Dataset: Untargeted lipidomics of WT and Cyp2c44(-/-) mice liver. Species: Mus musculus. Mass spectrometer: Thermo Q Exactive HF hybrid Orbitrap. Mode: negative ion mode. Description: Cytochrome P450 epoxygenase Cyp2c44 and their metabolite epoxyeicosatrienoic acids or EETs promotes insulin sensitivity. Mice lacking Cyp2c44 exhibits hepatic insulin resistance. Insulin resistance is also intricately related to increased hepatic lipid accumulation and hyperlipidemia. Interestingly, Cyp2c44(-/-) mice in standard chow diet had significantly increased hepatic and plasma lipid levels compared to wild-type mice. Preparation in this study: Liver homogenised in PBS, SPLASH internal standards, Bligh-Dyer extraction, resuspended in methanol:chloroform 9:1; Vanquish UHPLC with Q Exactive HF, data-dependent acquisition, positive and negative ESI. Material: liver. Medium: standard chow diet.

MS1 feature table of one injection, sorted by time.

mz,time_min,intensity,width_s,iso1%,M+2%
391.1981,6.53,4.8e5,6,-,-
309.1745,6.53,4.8e5,7,-,-
371.1717,6.53,4.7e5,11,-,-
628.3619,6.53,4.7e5,4,-,-
950.5320,6.53,4.7e5,7,66,-
405.1779,6.53,4.6e5,7,-,-
259.0825,6.53,4.6e5,30,-,-
651.4841,6.53,4.6e5,19,-,-
383.3173,6.53,4.6e5,11,-,-
415.1981,6.53,4.5e5,26,-,-
387.1667,6.53,4.5e5,10,-,-
697.5261,6.53,4.4e5,20,-,-
425.2919,6.53,4.4e5,10,-,-
423.3484,6.53,4.4e5,11,-,-
331.1768,6.53,4.4e5,9,-,-
447.2246,6.53,4.4e5,17,-,-
375.2031,6.53,4.3e5,7,-,-
353.3066,6.53,4.3e5,6,-,-
243.0876,6.53,4.2e5,33,-,-
299.1507,6.53,4.2e5,21,-,-
597.4737,6.53,4.2e5,28,-,-
435.1877,6.53,4.2e5,6,-,-
459.2243,6.53,4.2e5,7,-,-
299.1874,6.53,4.1e5,22,-,-
341.1612,6.53,4.1e5,18,-,-
391.1625,6.53,4.1e5,7,-,-
347.1720,6.53,4.1e5,22,-,-
313.1666,6.53,4.1e5,20,-,-
441.3233,6.53,4.1e5,7,-,-
293.1794,6.53,4.0e5,13,-,-
649.5050,6.53,4.0e5,29,-,-
385.1513,6.53,3.9e5,14,-,-
475.2191,6.53,3.9e5,17,-,-
333.1198,6.53,3.9e5,15,-,-
651.4115,6.53,3.9e5,4,-,-
327.1459,6.53,3.9e5,21,-,-
301.0938,6.53,3.8e5,26,-,-
461.2041,6.53,3.8e5,7,-,-
241.1085,6.53,3.8e5,33,-,-
709.5263,6.53,3.8e5,21,-,-
303.1458,6.53,3.7e5,20,-,-
359.1358,6.53,3.7e5,28,-,-
413.3285,6.53,3.7e5,10,-,-
269.1035,6.53,3.7e5,20,-,-
405.2140,6.53,3.7e5,9,-,-
489.2711,6.53,3.7e5,11,-,-
285.1347,6.53,3.7e5,21,-,-
577.4480,6.53,3.6e5,21,-,-
229.0720,6.53,3.6e5,30,-,-
315.1095,6.53,3.6e5,29,-,-
641.4988,6.53,3.6e5,28,-,-
311.1511,6.53,3.5e5,25,-,-
343.1768,6.53,3.5e5,29,-,-
447.1875,6.53,3.5e5,6,-,-
541.4482,6.53,3.5e5,23,-,-
723.5420,6.53,3.5e5,33,-,-
355.3226,6.53,3.4e5,6,-,-
449.2036,6.53,3.3e5,11,-,-
289.0934,6.53,3.3e5,28,-,-
271.0827,6.53,3.3e5,26,-,-
399.1668,6.53,3.3e5,11,-,-
297.1353,6.53,3.3e5,20,-,-
669.4948,6.53,3.2e5,28,-,-
503.2507,6.53,3.2e5,14,-,-
585.4742,6.53,3.1e5,17,-,-
429.2133,6.53,3.1e5,30,-,-
341.1253,6.53,3.1e5,16,-,-
275.1504,6.53,3.0e5,20,-,-
345.1198,6.53,3.0e5,11,-,-
245.0668,6.53,3.0e5,29,-,-
361.1877,6.53,2.9e5,24,-,-
489.2350,6.53,2.9e5,15,-,-
415.2343,6.53,2.9e5,20,-,-
505.2657,6.53,2.9e5,16,-,-
451.3436,6.53,2.9e5,21,-,-
385.1875,6.53,2.8e5,32,-,-
247.0826,6.53,2.8e5,38,-,-
319.1405,6.53,2.8e5,26,-,-
584.4609,6.53,2.8e5,29,-,-
493.4257,6.53,2.7e5,14,-,-
435.2247,6.53,2.7e5,11,-,-
241.0722,6.53,2.7e5,19,-,-
521.2604,6.53,2.7e5,5,-,-
868.4981,6.53,2.6e5,8,-,-
203.0565,6.53,2.6e5,29,-,-
626.4728,6.53,2.5e5,34,-,-
305.1252,6.53,2.5e5,18,-,-
341.2341,6.53,2.5e5,10,-,-
389.2191,6.53,2.5e5,10,-,-
467.4114,6.55,7.1e5,8,-,-
407.3173,6.55,6.7e5,6,-,-
339.2910,6.55,6.7e5,7,-,-
431.3303,6.55,4.1e5,6,-,-
606.3420,6.56,9.4e5,7,28,-
585.3585,6.56,5.7e5,4,-,-
890.5431,6.56,3.9e5,18,-,-
915.5465,6.56,1.8e5,7,-,-
535.4375,6.58,1.2e6,17,-,-
383.2812,6.58,8.6e5,7,-,-
323.2601,6.58,5.0e5,7,-,-
439.2836,6.58,3.2e5,5,-,-
882.5520,6.58,2.0e5,9,-,-
247.1190,6.58,1.8e5,20,-,-
592.3627,6.60,8.8e5,5,-,-
620.3571,6.60,6.9e5,7,-,-
630.3785,6.60,5.4e5,6,-,-
395.2811,6.60,4.0e5,12,-,-
858.5516,6.60,2.2e5,10,-,-
239.0927,6.60,2.0e5,28,-,-
489.2998,6.60,2.0e5,7,-,-
842.5231,6.60,1.9e5,7,-,-
515.3880,6.60,1.4e5,5,-,-
407.2578,6.62,9.3e5,6,-,-
606.3783,6.62,7.5e5,6,-,-
475.2838,6.62,5.2e5,8,38,-
409.2548,6.62,2.9e5,5,-,-
545.3989,6.62,2.8e5,14,-,-
248.9607,6.62,1.9e5,7,-,-
461.3283,6.64,1.4e6,6,32,-
371.2813,6.64,1.2e6,6,-,-
455.3024,6.64,8.8e5,8,-,-
411.3129,6.64,7.9e5,20,-,-
433.2819,6.64,6.4e5,6,-,-
660.4251,6.64,3.8e5,6,-,-
469.4271,6.64,3.2e5,8,-,-
325.1304,6.64,1.4e5,6,-,-
609.4738,6.66,8.6e5,17,-,-
429.1751,6.66,8.2e5,4,-,-
375.2548,6.66,8.2e5,4,-,-
423.2527,6.66,5.5e5,6,-,-
872.5313,6.66,4.9e5,12,51,-
487.3288,6.66,3.4e5,5,-,-
491.2785,6.66,2.9e5,17,-,-
682.5349,6.66,2.3e5,15,-,-
445.2454,6.66,2.0e5,10,-,-
707.5099,6.66,1.6e5,8,-,-
393.2386,6.68,1.3e6,4,-,-
401.2704,6.68,8.6e5,4,-,-
427.3072,6.68,7.6e5,9,-,-
507.4416,6.68,3.8e5,11,-,-
649.3942,6.68,2.8e5,5,-,-
217.1084,6.68,2.0e5,29,-,-
581.4789,6.70,1.1e6,10,46,-
623.4892,6.70,8.7e5,26,-,-
661.3744,6.70,6.7e5,5,47,-
579.4634,6.70,6.6e5,21,44,-
667.5154,6.70,5.2e5,32,41,-
591.4633,6.70,4.7e5,21,44,-
663.5217,6.70,4.2e5,11,-,-
411.2764,6.70,4.2e5,7,-,-
683.5102,6.70,4.1e5,17,-,-
725.5573,6.70,3.2e5,28,-,-
894.5010,6.70,2.7e5,12,-,-
605.4795,6.70,2.6e5,16,-,-
468.3781,6.70,2.5e5,10,-,-
781.5845,6.70,2.4e5,9,-,-
853.5077,6.70,2.2e5,18,-,-
581.5153,6.70,2.2e5,14,-,-
215.0566,6.70,2.1e5,17,-,-
284.1955,6.70,2.0e5,15,-,-
844.4970,6.70,2.0e5,10,-,-
461.2045,6.70,1.9e5,5,-,-
666.5036,6.70,1.8e5,12,-,-
231.1241,6.70,1.7e5,23,-,-
848.5310,6.71,1.5e6,4,47,-
459.2885,6.71,1.4e6,12,30,27
881.4987,6.71,1.4e6,6,55,-
485.3128,6.71,1.2e6,9,-,-
409.3695,6.71,1.1e6,4,32,-
501.3078,6.71,8.9e5,7,-,-
480.4146,6.71,5.7e5,10,-,-
554.4507,6.71,5.0e5,42,-,-
613.5100,6.71,4.6e5,3,-,-
709.4911,6.71,4.3e5,4,-,-
497.3131,6.71,3.5e5,10,-,-
610.4774,6.71,3.5e5,16,-,-
457.2821,6.71,3.0e5,4,-,-
683.4396,6.71,3.0e5,9,-,-
477.3954,6.71,2.9e5,11,-,-
693.5315,6.71,2.8e5,15,-,-
451.3072,6.71,2.7e5,9,-,-
213.0176,6.71,2.6e5,13,-,-
391.1628,6.71,2.3e5,9,-,-
741.5523,6.71,2.1e5,14,-,-
447.1885,6.71,2.0e5,9,-,-
412.3164,6.71,2.0e5,17,-,-
489.2353,6.71,1.9e5,7,-,-
371.2082,6.71,1.7e5,11,-,-
363.1676,6.71,1.7e5,11,-,-
291.1457,6.71,1.7e5,9,-,-
225.1136,6.71,1.4e5,16,-,-
523.4730,6.73,6.0e5,11,32,-
371.3175,6.73,3.9e5,5,-,-
468.4147,6.73,2.3e5,15,-,-
413.3289,6.73,2.0e5,7,-,-
735.5425,6.73,1.4e5,5,-,-
367.1591,6.75,1.0e6,6,-,-
267.2334,6.75,9.3e5,6,-,-
436.3205,6.75,7.4e5,6,-,-
490.3311,6.75,4.0e5,5,-,-
